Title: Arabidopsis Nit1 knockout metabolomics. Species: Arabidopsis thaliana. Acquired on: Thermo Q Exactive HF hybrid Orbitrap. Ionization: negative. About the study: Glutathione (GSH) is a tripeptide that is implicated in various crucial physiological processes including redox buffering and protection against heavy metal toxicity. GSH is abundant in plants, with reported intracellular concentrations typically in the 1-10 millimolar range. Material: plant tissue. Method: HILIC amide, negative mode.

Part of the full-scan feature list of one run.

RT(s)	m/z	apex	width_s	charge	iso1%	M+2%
194	103.9190	1.5e6	8	-	-	-
194	176.0274	1.3e6	6	-	-	-
194	197.9058	9.8e5	3	-	-	-
194	116.9274	9.8e5	2	-	-	-
194	241.8916	3.9e5	9	-	-	-
195	401.0331	3.8e5	3	-	-	-
195	173.0084	2.7e5	8	-	-	-
195	61.3955	1.9e6	4	-	-	-
195	164.9372	6.4e5	8	-	-	-
196	212.0044	8.5e5	4	-	-	-
197	61.3948	2.2e6	5	-	-	-
197	230.0126	1.1e6	4	-	-	-
197	448.0912	3.8e5	6	-	-	-
198	124.9829	3.1e6	39	-	-	-
198	450.1987	2.5e6	8	-	-	-
199	61.3954	2.0e6	4	-	-	-
200	218.1030	4.1e6	6	-	-	-
200	282.1025	1.8e6	4	-	-	-
200	61.5790	8.0e5	22	-	-	-
201	103.9190	1.3e6	6	-	-	-
202	408.0421	1.3e6	4	-	-	-
202	241.9106	3.2e6	6	-	-	-
202	345.0463	2.1e6	5	-	-	-
202	416.0837	1.7e6	5	-	-	-
202	213.9161	1.6e6	9	-	-	-
203	385.1141	2.3e6	6	-	-	-
203	112.0273	1.4e6	6	-	-	-
203	112.0296	6.5e5	8	-	-	-
203	247.8922	4.1e5	12	-	-	-
204	124.9828	2.9e6	8	-	-	-
204	269.9065	2.0e6	3	-	-	-
204	223.0357	1.6e6	4	-	-	-
204	451.1177	8.9e5	5	-	-	-
204	242.8994	3.5e5	3	-	-	-
205	62.5877	2.3e6	7	-	-	-
205	61.4203	6.0e5	37	-	-	-
206	247.9474	3.6e6	69	-	-	-
206	303.8870	1.1e6	3	-	-	-
206	62.9911	3.2e6	59	-	-	-
206	164.9372	8.5e5	3	-	-	-
207	282.9024	3.7e5	3	-	-	-
207	491.1195	7.7e5	3	-	-	-
207	62.3989	6.5e5	4	-	-	-
208	62.5872	2.2e6	6	-	-	-
208	61.3953	2.1e6	6	-	-	-
209	245.8947	3.6e6	36	-	-	-
209	140.9675	3.0e6	1	-	-	-
209	154.0136	2.9e6	1	-	-	-
209	347.0791	2.4e6	1	-	-	-
209	305.0701	2.4e6	1	-	-	-
209	149.0268	2.3e6	1	-	-	-
209	281.0703	1.6e6	1	-	-	-
209	289.0204	1.6e6	1	-	-	-
209	295.0857	1.5e6	1	-	-	-
209	315.0724	1.1e6	1	-	-	-
209	122.9746	9.8e5	2	-	-	-
209	426.0682	9.7e5	1	-	-	-
209	184.0244	8.0e5	1	-	-	-
209	199.0242	7.0e5	2	-	-	-
209	240.0004	6.9e5	1	-	-	-
209	256.0462	4.5e5	2	-	-	-
209	465.1794	2.8e5	1	-	-	-
209	815.4999	2.2e6	2	1	46	-
209	520.1860	5.2e5	2	-	-	-
209	339.1084	4.4e5	3	-	-	-
209	214.8795	1.8e6	6	-	-	-
209	100.9323	1.7e6	1	-	-	-
209	263.0158	1.7e6	9	1	8	-
209	115.0025	1.1e6	3	-	-	-
209	87.0075	5.3e5	8	-	-	-
209	168.8862	2.6e5	4	-	-	-
210	431.1924	2.8e6	9	1	25	-
210	91.0024	1.6e6	2	-	-	-
210	134.8935	1.1e6	6	-	-	-
210	200.0195	7.5e5	18	-	-	-
210	216.8764	6.8e5	4	-	-	-
210	89.0231	5.3e5	2	-	-	-
210	224.8266	5.2e5	3	-	-	-
210	144.9224	4.9e5	43	-	-	-
210	115.9195	4.5e5	42	-	-	-
210	248.9218	3.8e5	9	-	-	-
211	146.9649	1.1e6	40	-	-	-
211	425.0685	4.6e5	8	-	-	-
211	136.8906	3.2e5	8	-	-	-
211	223.0609	2.7e5	22	-	-	-
211	105.0181	2.6e5	3	-	-	-
211	100.9324	1.7e6	7	-	-	-
211	197.8074	1.6e6	31	-	-	-
211	421.0912	3.1e5	7	-	-	-
213	397.1465	2.6e5	6	-	-	-
213	91.0024	1.6e6	4	-	-	-
214	464.1774	3.3e5	7	-	-	-
215	195.8103	1.3e6	39	-	-	-
215	161.0810	1.3e6	26	-	-	-
215	741.4730	8.7e5	6	1	40	-
215	582.1837	3.0e5	6	1	27	-
215	100.0028	3.9e6	6	-	-	-
215	133.0495	5.2e5	9	-	-	-
215	129.0182	7.9e5	8	-	-	-
216	111.0076	2.8e5	3	-	-	-
216	99.0075	5.2e5	7	-	-	-
217	258.0428	2.5e5	6	1	22	-
217	221.0452	1.9e6	7	1	12	-
217	100.9324	1.5e6	7	-	-	-
217	322.0933	1.2e6	9	1	19	-
217	147.0653	1.0e6	6	-	-	-
217	385.0902	3.7e5	9	1	16	-
218	91.0024	1.7e6	7	-	-	-
219	142.9976	1.1e6	6	-	-	-
220	152.0343	9.6e5	8	1	9	-
221	111.0076	3.6e5	4	-	-	-
221	203.9967	3.0e5	7	-	-	-
221	128.0091	6.8e5	2	-	-	-
222	100.0028	4.0e6	2	-	-	-
222	147.0653	1.5e6	4	-	-	-
223	163.0603	3.1e5	27	-	-	-
223	301.0315	4.4e5	27	-	-	-
223	450.1993	3.7e5	7	1	27	-
223	115.0196	2.6e5	16	-	-	-
223	147.0652	1.8e6	2	-	-	-
223	399.0935	1.2e6	7	1	20	6
223	433.2084	8.5e5	7	1	24	5
223	416.0838	7.4e5	7	1	20	-
223	192.0330	4.6e5	8	-	-	-
224	106.9796	7.6e5	2	-	-	-
224	100.9324	1.7e6	3	-	-	-
224	280.0464	1.2e6	7	1	19	-
224	122.9746	5.2e5	7	-	-	-
225	219.0441	2.8e6	10	1	7	4
225	159.0290	1.1e6	12	-	-	-
225	99.0075	1.0e6	7	-	-	-
225	198.0210	2.6e5	13	-	-	-
226	85.0282	2.9e5	7	-	-	-
227	128.0091	1.6e6	11	1	5	-
227	100.9324	1.5e6	3	-	-	-
227	111.0076	5.2e5	17	-	-	-
227	174.0117	4.4e5	20	-	-	-
227	209.0662	3.9e5	41	-	-	-
227	405.1405	3.3e5	10	1	24	-
227	90.0265	3.0e5	20	-	-	-
227	224.0561	2.7e5	11	-	-	-
228	142.9975	2.2e6	11	1	6	-
228	129.0182	1.8e6	13	-	-	-
228	344.0988	1.3e6	11	1	17	3
228	108.9754	2.7e5	7	-	-	-
228	207.9319	2.6e5	7	-	-	-
230	91.0024	1.7e6	3	-	-	-
230	132.8670	6.8e5	3	-	-	-
230	122.0236	5.3e5	2	-	-	-
231	147.0653	2.5e6	7	-	-	-
231	493.1753	4.8e5	7	1	25	-
231	122.9746	4.1e5	3	-	-	-
232	147.0652	3.1e6	5	-	-	-
232	142.9975	2.0e6	5	-	-	-
232	129.0182	1.7e6	4	-	-	-
232	100.9324	1.6e6	9	-	-	-
232	199.8044	7.5e5	31	-	-	-
232	309.1193	6.2e5	8	1	14	-
232	122.9746	5.6e5	2	-	-	-
232	128.9310	4.0e5	4	-	-	-
232	353.1819	2.9e5	15	-	-	-
233	122.0236	8.1e5	5	1	7	-
234	421.1638	7.1e5	6	1	19	-
234	100.0028	4.1e6	5	-	-	-
234	377.1092	6.1e5	17	-	-	-
234	449.1862	5.0e5	6	-	-	-
234	464.1774	3.7e5	9	1	30	-
234	450.1619	3.0e5	9	-	-	-
234	503.2139	2.6e5	5	1	29	-
235	117.0406	9.1e5	2	-	-	-
236	117.0220	1.3e6	5	-	-	-
236	117.0413	1.4e6	3	-	-	-
236	116.9939	9.3e5	4	1	5	-
237	119.0224	1.6e6	3	-	-	-
237	309.0466	9.1e5	7	1	13	-
237	231.9315	5.8e5	44	-	-	-
237	128.9310	5.4e5	5	-	-	-
237	201.9964	4.4e5	9	-	-	-
237	74.0315	3.0e5	6	-	-	-
237	132.8667	1.3e6	4	-	-	-
237	216.9441	6.8e5	7	-	-	-
238	273.0020	9.5e5	6	-	-	-
238	257.0279	6.4e5	6	-	-	-
238	277.8609	4.0e5	7	-	-	-
238	189.0762	6.2e5	6	-	-	-
238	217.9705	5.2e5	9	-	-	-
238	189.0034	4.5e5	10	-	-	-
238	279.8579	3.5e5	7	-	-	-
238	149.0445	3.5e5	13	-	-	-
238	394.0991	2.9e5	8	1	15	-
238	61.9785	2.8e5	6	-	-	-
239	235.9184	2.5e5	7	-	-	-
239	213.0167	8.8e5	7	1	8	33
239	243.0639	5.9e5	7	-	-	-
240	240.0360	7.4e5	7	1	10	-
240	167.0453	6.0e5	7	-	-	-
242	226.1082	3.4e6	19	1	12	-
242	100.0028	3.4e6	4	-	-	-
242	100.9324	1.5e6	11	-	-	-
242	187.8603	9.1e5	33	-	-	-
